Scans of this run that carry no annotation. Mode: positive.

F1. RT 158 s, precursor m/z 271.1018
55.9354 / 30
57.0709 / 21
61.0117 / 18
67.0552 / 19
69.0709 / 17
72.9381 / 25
80.9459 / 86
81.0706 / 20
84.9604 / 17
90.9483 / 30
95.0860 / 16
98.9560 / 40
115.9703 / 68
116.9665 / 999
117.9663 / 82
130.9820 / 22
144.9611 / 252
145.9606 / 21
150.9510 / 19
156.9971 / 20
159.0130 / 136
187.0077 / 40

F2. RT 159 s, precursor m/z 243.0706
55.9355 / 32
61.0117 / 25
67.0552 / 32
72.9380 / 30
79.0220 / 24
80.9458 / 58
81.0707 / 32
84.9605 / 39
90.9484 / 43
98.9561 / 34
115.9703 / 73
116.9666 / 999
117.9664 / 76
130.9819 / 313
131.9819 / 24
132.9596 / 35
144.9610 / 41
156.9976 / 88
159.0131 / 300
160.0141 / 27
173.0287 / 105
201.0601 / 60

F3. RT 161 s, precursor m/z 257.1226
55.0553 / 18
57.0709 / 22
61.0118 / 17
72.9380 / 27
79.0221 / 33
80.9459 / 115
89.9405 / 18
90.9484 / 19
98.9561 / 47
115.9702 / 32
116.9665 / 503
117.9663 / 33
129.9857 / 73
130.9819 / 999
131.9533 / 66
131.9816 / 76
142.9819 / 49
150.9512 / 30
156.9974 / 104
159.0130 / 41
171.0129 / 82
173.0289 / 83

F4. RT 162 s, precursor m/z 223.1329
55.9355 / 595
56.9433 / 82
56.9658 / 105
70.9588 / 49
71.9302 / 95
71.9528 / 94
72.9380 / 321
73.9458 / 46
84.9605 / 999
90.9483 / 378
102.9707 / 189
104.9639 / 39
105.9352 / 183
106.0044 / 49
107.0013 / 75
108.9586 / 86
118.9429 / 42
120.9809 / 54
123.9455 / 168
136.9531 / 57
145.0171 / 70
163.0276 / 125

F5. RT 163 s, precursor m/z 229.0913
55.0553 / 31
57.0709 / 31
63.9433 / 45
67.0552 / 42
72.9380 / 28
80.9458 / 151
81.0708 / 26
86.9933 / 27
90.9483 / 24
98.9561 / 58
105.0037 / 70
115.9704 / 60
116.9665 / 855
117.9661 / 50
129.9857 / 67
130.9819 / 999
131.9533 / 74
131.9816 / 76
132.9614 / 35
144.9974 / 134
159.0134 / 100
173.0287 / 132

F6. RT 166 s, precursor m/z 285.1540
55.0554 / 13
55.9354 / 12
57.0710 / 18
67.0552 / 16
80.9458 / 128
81.0706 / 13
98.9561 / 51
115.9702 / 77
116.9665 / 999
117.9663 / 70
130.9819 / 18
131.9535 / 11
134.9767 / 11
142.9818 / 125
156.0010 / 41
156.9974 / 612
157.9982 / 50
159.0130 / 91
183.0124 / 30
197.0286 / 109
198.0308 / 13
199.0439 / 29

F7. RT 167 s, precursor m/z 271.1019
55.0553 / 16
55.9354 / 23
57.0709 / 22
61.0116 / 20
67.0551 / 23
69.0708 / 17
72.9379 / 25
79.0219 / 15
80.9458 / 101
81.0706 / 20
84.9604 / 17
90.9483 / 33
98.9562 / 42
115.9702 / 64
116.9665 / 999
117.9663 / 78
130.9818 / 19
144.9610 / 260
150.9511 / 21
156.9972 / 21
159.0130 / 128
187.0079 / 40

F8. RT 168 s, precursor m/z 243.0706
55.9354 / 30
61.0116 / 22
67.0551 / 32
72.9380 / 31
80.9458 / 79
81.0706 / 26
84.9604 / 36
90.9483 / 36
98.9561 / 38
115.9702 / 73
116.9665 / 999
117.9663 / 80
129.9856 / 21
130.9818 / 320
131.9816 / 25
132.9599 / 31
144.9610 / 41
156.9974 / 82
159.0130 / 254
160.0137 / 21
173.0287 / 85
201.0600 / 50

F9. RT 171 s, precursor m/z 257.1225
57.0709 / 20
61.0116 / 17
72.9381 / 21
79.0221 / 21
80.9458 / 105
89.9406 / 14
90.9483 / 18
98.9561 / 38
112.9719 / 13
115.9703 / 32
116.9665 / 458
117.9663 / 32
129.9858 / 64
130.9819 / 999
131.9534 / 52
131.9816 / 75
142.9818 / 43
150.9510 / 22
156.9973 / 102
159.0130 / 34
171.0129 / 88
173.0287 / 81

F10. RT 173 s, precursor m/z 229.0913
55.0553 / 30
63.9433 / 42
67.0552 / 35
72.9379 / 27
80.9458 / 150
81.0706 / 29
86.9933 / 26
90.9483 / 26
91.0551 / 22
98.9561 / 52
105.0037 / 57
115.9702 / 61
116.9664 / 820
117.9663 / 55
129.9856 / 61
130.9819 / 999
131.9533 / 78
131.9815 / 74
132.9613 / 32
144.9973 / 137
159.0135 / 101
173.0287 / 138

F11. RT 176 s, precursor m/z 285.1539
55.0553 / 18
57.0709 / 15
67.0552 / 19
69.0708 / 12
80.9458 / 136
81.0707 / 16
98.9561 / 56
115.9703 / 65
116.9665 / 999
117.9662 / 78
130.9821 / 12
131.9533 / 16
142.9818 / 125
156.0009 / 42
156.9974 / 615
157.9981 / 58
159.0130 / 92
183.0132 / 37
197.0286 / 110
198.0291 / 21
199.0447 / 26
239.0753 / 12

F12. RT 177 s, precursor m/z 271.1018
55.0552 / 16
55.9355 / 27
57.0708 / 19
67.0553 / 18
69.0707 / 15
72.9380 / 22
80.9458 / 89
81.0706 / 16
90.9482 / 30
95.0861 / 19
98.9561 / 39
115.9702 / 62
116.9664 / 999
117.9662 / 67
130.9818 / 24
136.0754 / 17
144.9610 / 264
145.9608 / 20
150.9509 / 16
156.9973 / 17
159.0130 / 126
187.0077 / 41

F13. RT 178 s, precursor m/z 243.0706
55.0553 / 20
55.9355 / 35
67.0552 / 25
72.9381 / 34
80.9458 / 92
81.0707 / 30
84.9605 / 34
90.9485 / 32
98.9561 / 37
115.9703 / 71
116.9665 / 999
117.9663 / 76
129.9858 / 23
130.9819 / 330
131.9816 / 25
132.9599 / 34
144.9610 / 41
156.9975 / 80
159.0131 / 187
160.0135 / 20
173.0287 / 72
201.0600 / 26

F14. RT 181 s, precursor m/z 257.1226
55.0553 / 15
57.0709 / 19
61.0116 / 17
72.9380 / 23
79.0219 / 25
80.9458 / 118
90.9483 / 14
98.9560 / 40
115.9702 / 34
116.9664 / 468
117.9664 / 31
129.9856 / 67
130.9819 / 999
131.9534 / 57
131.9815 / 78
142.9818 / 49
144.9975 / 14
150.9503 / 16
156.9973 / 100
159.0132 / 45
171.0129 / 89
173.0287 / 83

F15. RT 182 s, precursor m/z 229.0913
55.0552 / 30
57.0709 / 20
63.9433 / 35
67.0552 / 30
72.9380 / 25
80.9458 / 124
81.0707 / 27
90.9484 / 25
98.9561 / 44
105.0037 / 49
115.9702 / 58
116.9665 / 797
117.9663 / 58
129.9857 / 67
130.9819 / 999
131.9533 / 73
131.9816 / 73
132.9612 / 33
144.9974 / 132
159.0135 / 107
173.0287 / 161
187.0439 / 20

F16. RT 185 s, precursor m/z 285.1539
55.0553 / 13
55.9355 / 17
57.0709 / 18
67.0552 / 16
69.0709 / 13
80.9458 / 124
81.0707 / 14
98.9562 / 53
114.9711 / 12
115.9704 / 63
116.9665 / 999
117.9663 / 64
130.9816 / 14
131.9533 / 14
142.9818 / 108
156.0010 / 37
156.9974 / 562
157.9979 / 50
159.0129 / 98
183.0128 / 30
197.0285 / 109
199.0439 / 34

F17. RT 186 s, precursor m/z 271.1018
55.9355 / 28
57.0709 / 26
61.0117 / 22
67.0552 / 25
69.0707 / 17
72.9380 / 20
80.9458 / 66
81.0707 / 19
90.9483 / 28
98.9561 / 31
115.9703 / 63
116.9665 / 999
117.9662 / 76
130.9817 / 28
136.0758 / 22
144.9610 / 224
145.9606 / 18
150.9507 / 19
156.9973 / 18
159.0131 / 165
187.0079 / 50
201.0597 / 18

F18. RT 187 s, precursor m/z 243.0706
55.0553 / 20
55.9354 / 33
67.0552 / 31
72.9380 / 27
80.9458 / 90
81.0707 / 34
84.9604 / 36
90.9484 / 29
98.9560 / 35
115.9703 / 78
116.9665 / 999
117.9663 / 76
129.9858 / 27
130.9819 / 333
131.9817 / 28
132.9598 / 37
144.9610 / 42
156.9975 / 80
159.0131 / 212
160.0136 / 18
173.0287 / 77
201.0601 / 29

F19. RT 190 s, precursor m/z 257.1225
55.0553 / 17
57.0709 / 24
61.0117 / 17
72.9380 / 20
79.0221 / 20
80.9458 / 108
90.9484 / 21
98.9561 / 40
112.9718 / 15
115.9702 / 32
116.9665 / 483
117.9664 / 35
129.9857 / 66
130.9819 / 999
131.9533 / 54
131.9816 / 75
142.9819 / 56
150.9510 / 22
156.9975 / 100
159.0130 / 39
171.0129 / 89
173.0288 / 85

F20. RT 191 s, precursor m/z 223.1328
55.9355 / 807
56.9432 / 91
56.9658 / 116
70.9588 / 57
71.9302 / 129
71.9528 / 106
72.9380 / 407
73.9458 / 68
84.9605 / 999
90.9484 / 454
102.9707 / 189
105.9352 / 268
107.0012 / 67
108.9587 / 142
116.9642 / 57
120.9810 / 70
123.9455 / 248
132.9946 / 56
136.9531 / 84
145.0171 / 67
151.0052 / 53
163.0276 / 141

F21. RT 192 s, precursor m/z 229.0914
55.0553 / 23
63.9433 / 36
67.0552 / 34
72.9380 / 32
80.9458 / 151
81.0706 / 21
84.9605 / 23
86.9935 / 19
90.9484 / 21
98.9560 / 60
105.0037 / 42
115.9703 / 66
116.9665 / 799
117.9663 / 56
129.9856 / 71
130.9819 / 999
131.9533 / 69
131.9816 / 76
132.9612 / 32
144.9974 / 136
159.0135 / 96
173.0286 / 123

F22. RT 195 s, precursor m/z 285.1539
55.0553 / 15
55.9354 / 16
57.0709 / 14
67.0552 / 19
80.9458 / 115
81.0707 / 16
98.9561 / 53
114.9714 / 13
115.9703 / 85
116.9665 / 999
117.9664 / 80
130.9816 / 15
131.9531 / 16
136.0754 / 18
142.9818 / 114
156.0009 / 37
156.9974 / 604
157.9978 / 57
159.0131 / 98
183.0127 / 25
197.0286 / 104
199.0443 / 41

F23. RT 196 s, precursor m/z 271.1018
55.0554 / 15
55.9355 / 25
57.0709 / 21
61.0117 / 17
67.0551 / 24
72.9380 / 21
80.9458 / 82
81.0705 / 20
84.9605 / 18
90.9483 / 28
98.9561 / 34
115.9703 / 65
116.9665 / 999
117.9662 / 71
130.9818 / 24
136.0757 / 36
144.9610 / 245
145.9611 / 23
150.9509 / 17
156.9972 / 18
159.0131 / 164
187.0077 / 40

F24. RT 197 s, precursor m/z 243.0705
55.9354 / 26
67.0552 / 31
72.9380 / 29
80.9458 / 73
81.0706 / 29
84.9604 / 31
90.9484 / 31
95.0862 / 18
98.9560 / 32
115.9703 / 71
116.9665 / 999
117.9663 / 84
129.9858 / 24
130.9819 / 336
131.9818 / 27
132.9596 / 36
144.9610 / 48
156.9975 / 78
159.0130 / 236
160.0136 / 19
173.0287 / 88
201.0601 / 41

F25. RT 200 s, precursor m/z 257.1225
55.0552 / 14
57.0709 / 19
72.9381 / 15
79.0219 / 19
80.9458 / 112
81.0707 / 13
90.9484 / 14
98.9562 / 42
112.9717 / 14
115.9704 / 37
116.9665 / 501
117.9663 / 34
129.9857 / 68
130.9819 / 999
131.9534 / 52
131.9816 / 88
142.9818 / 43
150.9509 / 18
156.9975 / 104
159.0129 / 45
171.0129 / 80
173.0287 / 82

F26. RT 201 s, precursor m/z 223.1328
55.9355 / 676
56.9433 / 76
56.9658 / 106
67.0552 / 45
71.9302 / 103
71.9528 / 106
72.9380 / 358
73.9458 / 49
84.9604 / 999
90.9483 / 389
91.0545 / 51
102.9707 / 201
105.9352 / 192
107.0013 / 57
108.9586 / 96
116.9641 / 46
120.9811 / 62
123.9455 / 196
132.9946 / 44
136.9530 / 58
145.0171 / 65
163.0275 / 140

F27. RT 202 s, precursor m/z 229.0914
55.0553 / 30
57.0710 / 28
63.9432 / 35
67.0552 / 34
80.9458 / 146
81.0706 / 25
82.9476 / 21
86.9935 / 21
98.9561 / 49
105.0038 / 61
115.9703 / 58
116.9665 / 851
117.9662 / 51
129.9856 / 68
130.9819 / 999
131.9533 / 68
131.9815 / 84
132.9611 / 27
144.9974 / 143
159.0134 / 110
173.0287 / 140
187.0445 / 24

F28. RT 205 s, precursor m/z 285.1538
57.0710 / 13
67.0552 / 13
80.9458 / 131
81.0706 / 18
98.9560 / 51
114.9711 / 11
115.9703 / 65
116.9665 / 999
117.9663 / 65
118.9706 / 12
130.9817 / 17
131.9531 / 11
136.0756 / 15
142.9818 / 117
156.0010 / 41
156.9973 / 599
157.9978 / 58
158.9764 / 11
159.0130 / 90
183.0129 / 26
197.0287 / 114
199.0444 / 34

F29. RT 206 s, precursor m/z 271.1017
55.9354 / 29
57.0709 / 21
61.0116 / 15
67.0553 / 26
69.0708 / 16
72.9380 / 22
80.9459 / 84
81.0706 / 21
84.9604 / 24
90.9484 / 31
98.9560 / 32
115.9703 / 71
116.9665 / 999
117.9663 / 77
130.9820 / 22
136.0757 / 33
144.9610 / 239
145.9611 / 19
150.9511 / 18
156.9974 / 15
159.0130 / 139
187.0079 / 39

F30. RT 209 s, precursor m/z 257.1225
55.0553 / 19
57.0710 / 21
72.9379 / 16
79.0220 / 18
80.9458 / 111
84.9605 / 17
98.9561 / 43
112.9718 / 15
115.9704 / 37
116.9665 / 482
117.9664 / 32
129.9857 / 65
130.9819 / 999
131.9534 / 65
131.9817 / 70
142.9817 / 52
144.9973 / 14
150.9512 / 19
156.9974 / 106
159.0129 / 42
171.0129 / 85
173.0287 / 77

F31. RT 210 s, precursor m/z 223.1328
55.9354 / 333
56.9432 / 55
56.9658 / 102
67.0552 / 41
70.9587 / 32
71.0500 / 36
71.9302 / 47
71.9528 / 110
72.9380 / 190
84.9605 / 999
90.9483 / 197
91.0546 / 41
102.9707 / 170
105.0703 / 34
105.9352 / 94
107.0013 / 43
108.9586 / 36
120.9810 / 44
123.9455 / 73
136.9531 / 33
145.0172 / 51
163.0276 / 105

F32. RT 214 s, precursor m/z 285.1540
57.0710 / 12
79.9497 / 10
80.9458 / 163
81.0708 / 16
81.9458 / 15
98.9561 / 68
115.9703 / 67
116.9665 / 999
117.9662 / 77
130.9818 / 15
131.9533 / 16
142.9817 / 123
156.0009 / 40
156.9974 / 671
157.9978 / 64
159.0130 / 77
183.0128 / 36
197.0285 / 113
198.0301 / 17
199.0446 / 29
239.0751 / 10

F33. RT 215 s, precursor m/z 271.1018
55.0553 / 16
55.9354 / 28
57.0709 / 19
67.0552 / 25
69.0709 / 15
72.9380 / 24
80.9458 / 82
81.0707 / 23
84.9605 / 18
90.9483 / 30
95.0863 / 16
98.9562 / 41
115.9703 / 65
116.9665 / 999
117.9663 / 82
130.9818 / 17
144.9610 / 235
145.9612 / 22
150.9510 / 17
156.9975 / 17
159.0130 / 129
187.0083 / 37

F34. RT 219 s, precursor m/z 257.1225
55.0553 / 22
57.0710 / 23
72.9381 / 16
80.9458 / 122
98.9560 / 46
105.0702 / 16
107.0861 / 22
115.9703 / 40
116.9665 / 513
117.9663 / 35
129.9858 / 64
130.9819 / 999
131.9533 / 85
131.9816 / 74
132.9612 / 16
133.1011 / 16
142.9818 / 49
156.9974 / 113
159.0129 / 44
171.0130 / 87
173.0290 / 87
198.1276 / 27

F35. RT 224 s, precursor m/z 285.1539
79.9496 / 15
80.9458 / 165
81.9456 / 12
98.9561 / 79
115.9703 / 72
116.9665 / 999
117.9663 / 74
130.9819 / 11
131.9533 / 14
142.9819 / 125
156.0014 / 49
156.9974 / 632
157.9981 / 45
159.0131 / 70
183.0127 / 32
197.0286 / 126
198.0302 / 15
199.0439 / 29

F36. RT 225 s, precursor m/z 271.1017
55.9355 / 26
57.0710 / 18
61.0116 / 16
67.0552 / 21
69.0708 / 17
72.9380 / 23
74.0973 / 19
80.9458 / 80
81.0707 / 30
90.9484 / 35
95.0860 / 18
98.9561 / 34
115.9703 / 70
116.9665 / 999
117.9663 / 73
130.9818 / 20
144.9610 / 224
145.9608 / 21
150.9511 / 16
156.9974 / 18
159.0130 / 162
187.0079 / 39

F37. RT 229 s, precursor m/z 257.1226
80.9459 / 126
81.0707 / 28
91.0550 / 34
93.0705 / 29
98.9562 / 48
105.0704 / 44
107.0860 / 70
115.9702 / 32
116.9665 / 543
117.9662 / 40
129.9857 / 64
130.9820 / 999
131.9533 / 114
131.9816 / 78
133.1013 / 66
142.9820 / 48
156.9976 / 125
159.0134 / 39
171.0129 / 85
173.0289 / 85
198.1279 / 90
199.1329 / 36

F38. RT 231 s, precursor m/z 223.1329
55.9355 / 99
56.9433 / 24
56.9658 / 105
67.0552 / 23
71.9528 / 102
72.9380 / 82
79.0549 / 19
84.9605 / 999
88.9909 / 19
90.9484 / 76
91.0547 / 34
97.0082 / 53
102.9707 / 156
105.0704 / 26
105.9352 / 28
106.0045 / 23
107.0013 / 37
116.9849 / 21
120.9811 / 36
145.0172 / 67
163.0276 / 93
181.0383 / 21

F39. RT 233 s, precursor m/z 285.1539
79.9496 / 14
80.9458 / 169
81.0708 / 14
98.9561 / 76
114.9712 / 12
115.9703 / 70
116.9665 / 999
117.9662 / 69
118.9706 / 10
130.9818 / 11
131.9536 / 11
142.9818 / 125
143.9817 / 12
156.0011 / 39
156.9974 / 628
157.9977 / 59
159.0130 / 70
183.0133 / 33
197.0285 / 117
198.0303 / 18
199.0441 / 25

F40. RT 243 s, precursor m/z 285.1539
80.9458 / 184
81.0706 / 14
81.9459 / 14
98.9561 / 81
114.9711 / 10
115.9703 / 74
116.9665 / 999
117.9663 / 78
130.9821 / 12
131.9532 / 13
134.9759 / 11
142.9817 / 126
143.9819 / 10
156.0011 / 39
156.9973 / 644
157.9976 / 59
159.0131 / 65
183.0123 / 30
197.0286 / 116
198.0299 / 12
199.0444 / 36

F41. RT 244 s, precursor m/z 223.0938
55.9354 / 63
56.9433 / 24
56.9658 / 99
58.9437 / 18
67.0552 / 20
71.9528 / 107
72.9380 / 63
79.0550 / 21
84.9605 / 999
90.9484 / 58
91.0548 / 41
97.0082 / 66
102.9707 / 130
105.0704 / 26
105.9352 / 17
106.0045 / 20
107.0012 / 26
116.9848 / 24
119.0858 / 18
120.9809 / 22
145.0172 / 57
163.0276 / 69

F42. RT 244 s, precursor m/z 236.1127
55.9354 / 39
56.9433 / 74
56.9658 / 120
59.0502 / 34
70.9427 / 27
70.9587 / 74
71.9528 / 71
72.9380 / 117
78.9978 / 69
81.0704 / 27
84.9604 / 999
88.9530 / 39
88.9691 / 27
90.9484 / 54
91.0550 / 30
97.0082 / 319
102.9707 / 110
106.9925 / 29
125.0027 / 58
130.9788 / 30
145.0172 / 46
163.0277 / 50

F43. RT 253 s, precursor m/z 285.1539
80.9459 / 167
81.0708 / 10
81.9457 / 13
84.9603 / 11
98.9561 / 74
115.9703 / 58
116.9665 / 999
117.9664 / 84
130.9822 / 14
131.9532 / 12
142.9818 / 115
143.9821 / 13
156.0011 / 38
156.9975 / 641
157.9977 / 61
159.0130 / 69
183.0130 / 34
197.0285 / 118
198.0304 / 14
199.0444 / 30

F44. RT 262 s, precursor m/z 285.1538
79.9497 / 13
80.9458 / 183
81.0707 / 12
81.9457 / 15
98.9561 / 69
115.9702 / 71
116.9664 / 999
117.9662 / 79
130.9819 / 13
131.9534 / 13
142.9817 / 121
156.0011 / 42
156.9973 / 614
157.9980 / 52
159.0130 / 73
183.0130 / 26
197.0285 / 118
198.0305 / 14
199.0445 / 28

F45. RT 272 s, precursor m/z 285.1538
79.9497 / 10
80.9459 / 156
81.0706 / 17
81.9458 / 12
98.9561 / 78
115.9702 / 71
116.9665 / 999
117.9664 / 64
118.9800 / 11
131.9532 / 11
134.9763 / 14
142.9817 / 119
143.9824 / 10
156.0010 / 39
156.9974 / 627
157.9978 / 54
159.0130 / 68
183.0133 / 29
197.0286 / 114
198.0307 / 12
199.0439 / 30
239.0753 / 11

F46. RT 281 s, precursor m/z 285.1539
67.0553 / 11
79.9497 / 11
80.9458 / 160
81.0707 / 15
81.9457 / 15
98.9562 / 73
115.9703 / 68
116.9665 / 999
117.9663 / 70
130.9818 / 11
131.9533 / 16
134.9756 / 15
142.9818 / 111
156.0011 / 34
156.9974 / 621
157.9979 / 54
159.0130 / 62
183.0128 / 32
196.0323 / 13
197.0287 / 110
198.0312 / 11
199.0441 / 31

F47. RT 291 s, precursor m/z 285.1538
79.9498 / 11
80.9458 / 162
81.0705 / 10
93.9364 / 11
98.9560 / 86
114.9711 / 11
115.9703 / 71
116.9664 / 999
117.9662 / 77
131.9535 / 11
134.9756 / 11
141.9855 / 11
142.9818 / 130
143.9818 / 12
156.0009 / 45
156.9973 / 619
157.9983 / 46
159.0131 / 71
183.0130 / 30
197.0287 / 122
198.0305 / 19
199.0444 / 30

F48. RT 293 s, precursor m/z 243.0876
91.0548 / 68
103.0547 / 356
104.0498 / 35
116.0497 / 69
116.9665 / 42
118.0653 / 216
128.0495 / 33
130.0651 / 311
143.0605 / 58
145.0759 / 656
146.0795 / 70
157.0635 / 181
170.0710 / 791
171.0744 / 78
172.0867 / 999
173.0905 / 113
197.0819 / 30
198.0659 / 610
199.0694 / 90
200.0813 / 60
216.0765 / 311
217.0804 / 39

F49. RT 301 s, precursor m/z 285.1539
57.0709 / 11
79.9497 / 11
80.9458 / 166
81.0707 / 12
81.9458 / 12
93.9364 / 11
98.9561 / 77
115.9702 / 65
116.9664 / 999
117.9662 / 84
131.9534 / 16
134.9754 / 12
141.9859 / 11
142.9817 / 113
156.0011 / 44
156.9973 / 639
157.9979 / 55
159.0129 / 69
183.0129 / 25
197.0285 / 111
198.0303 / 13
199.0439 / 32

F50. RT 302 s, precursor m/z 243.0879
91.0548 / 65
103.0547 / 335
104.0500 / 32
116.0499 / 75
118.0654 / 230
128.0495 / 26
130.0652 / 315
143.0602 / 43
145.0759 / 642
146.0796 / 73
157.0636 / 185
157.0760 / 36
170.0711 / 705
171.0744 / 80
172.0867 / 999
173.0907 / 123
197.0821 / 34
198.0661 / 642
199.0694 / 91
200.0820 / 48
216.0767 / 297
217.0801 / 36

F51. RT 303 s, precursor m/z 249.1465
55.0552 / 16
55.9355 / 25
67.0551 / 19
68.9831 / 309
69.9837 / 45
72.9379 / 19
79.0549 / 18
86.9934 / 724
87.9941 / 84
88.9532 / 17
91.0549 / 30
95.0498 / 30
105.0037 / 999
105.0704 / 26
106.0044 / 130
119.0860 / 20
123.0140 / 177
124.0147 / 22
129.0397 / 20
147.0501 / 133
148.0515 / 19
165.0605 / 43

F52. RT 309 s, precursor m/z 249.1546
55.9355 / 28
67.0551 / 16
68.9831 / 411
69.9837 / 47
70.9587 / 19
72.9381 / 22
79.0549 / 19
81.0705 / 14
86.9934 / 792
87.9941 / 100
88.9532 / 20
91.0549 / 24
95.0497 / 15
105.0037 / 999
105.0702 / 17
106.0044 / 124
123.0141 / 152
124.0148 / 19
129.0400 / 25
147.0502 / 125
148.0515 / 22
165.0602 / 28

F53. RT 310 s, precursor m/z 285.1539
79.9499 / 15
80.9458 / 169
81.0707 / 18
81.9458 / 13
93.9367 / 11
98.9560 / 73
115.9704 / 62
116.9665 / 999
117.9663 / 65
118.9801 / 11
130.9819 / 13
131.9533 / 13
134.9759 / 11
142.9818 / 136
156.0011 / 39
156.9974 / 603
157.9979 / 56
159.0131 / 77
183.0130 / 25
197.0285 / 107
198.0301 / 20
199.0447 / 25

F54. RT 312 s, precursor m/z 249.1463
55.0553 / 18
55.9354 / 29
67.0552 / 21
68.9831 / 387
69.9838 / 42
70.9588 / 17
72.9379 / 21
86.9934 / 758
87.9941 / 99
88.9531 / 17
90.9484 / 18
91.0549 / 29
105.0038 / 999
105.0702 / 21
106.0045 / 128
106.0655 / 14
123.0141 / 161
124.0150 / 19
129.0399 / 18
147.0501 / 117
148.0517 / 20
165.0607 / 28

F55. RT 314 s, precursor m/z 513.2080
53.0251 / 7
57.0228 / 48
89.0604 / 7
90.9642 / 6
108.0675 / 5
112.9006 / 6
113.0215 / 8
181.1204 / 8
192.0432 / 5
228.1953 / 6
281.1293 / 6
333.9743 / 6
453.1855 / 11
477.2308 / 150
478.2348 / 34
481.1828 / 6
513.2076 / 999

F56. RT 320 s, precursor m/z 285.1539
79.9496 / 11
80.9458 / 154
81.0706 / 10
81.9459 / 10
84.9606 / 11
93.9364 / 11
98.9561 / 74
115.9702 / 67
116.9665 / 999
117.9663 / 70
118.9802 / 10
131.9531 / 11
134.9757 / 15
142.9818 / 121
156.0011 / 37
156.9974 / 607
157.9978 / 56
159.0130 / 71
183.0131 / 36
197.0286 / 102
198.0293 / 16
199.0448 / 31

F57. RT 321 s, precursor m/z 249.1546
55.0554 / 19
55.9355 / 21
67.0551 / 17
68.9831 / 359
69.9838 / 46
70.9588 / 13
72.9378 / 18
79.0549 / 15
86.9934 / 773
87.9940 / 93
88.9530 / 16
91.0548 / 25
105.0037 / 999
105.0704 / 20
106.0044 / 122
123.0141 / 151
123.0807 / 17
124.0150 / 23
129.0399 / 22
147.0501 / 136
148.0514 / 23
165.0607 / 35

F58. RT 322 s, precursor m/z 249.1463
55.0553 / 21
55.9354 / 21
67.0553 / 22
68.9831 / 403
69.9838 / 50
70.9587 / 17
72.9380 / 22
86.9934 / 797
87.9940 / 102
88.9531 / 20
91.0548 / 22
105.0037 / 999
105.0702 / 22
106.0044 / 130
123.0140 / 157
123.0805 / 24
124.0147 / 14
129.0399 / 16
147.0501 / 116
148.0517 / 22
149.0232 / 19
165.0604 / 32

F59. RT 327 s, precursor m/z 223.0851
55.9354 / 23
56.9658 / 103
58.9437 / 24
67.0552 / 27
71.9528 / 107
72.9380 / 41
75.9462 / 24
78.9979 / 42
79.0550 / 27
84.9605 / 999
90.9484 / 52
91.0548 / 48
91.9409 / 25
93.0705 / 34
97.0082 / 221
102.9707 / 155
105.0703 / 29
107.0013 / 23
116.9849 / 34
120.9809 / 29
145.0172 / 64
163.0276 / 92

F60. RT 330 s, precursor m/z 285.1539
80.9458 / 161
81.0706 / 22
84.9604 / 11
98.9561 / 74
115.9703 / 70
116.9665 / 999
117.9663 / 64
118.9801 / 14
130.9821 / 12
134.9760 / 12
142.9818 / 106
156.0013 / 41
156.9974 / 619
157.9979 / 56
159.0131 / 81
171.1041 / 34
183.0129 / 31
184.1120 / 16
197.0286 / 109
198.0295 / 11
199.0439 / 34
240.1742 / 16

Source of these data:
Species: Desmonostoc muscorum
Instrument: Q Exactive Focus
Preparation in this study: SPE fractionation with n-hexane, ethyl acetate and methanol; analysed on a Q Exactive Focus.
Method: Q Exactive Focus
Strain: LEGE 12446
Material: cyanobacterial biomass extract
Title: Desmonostoc muscorum LEGE 12446
Keywords: Cyanobacteria, Natural Products
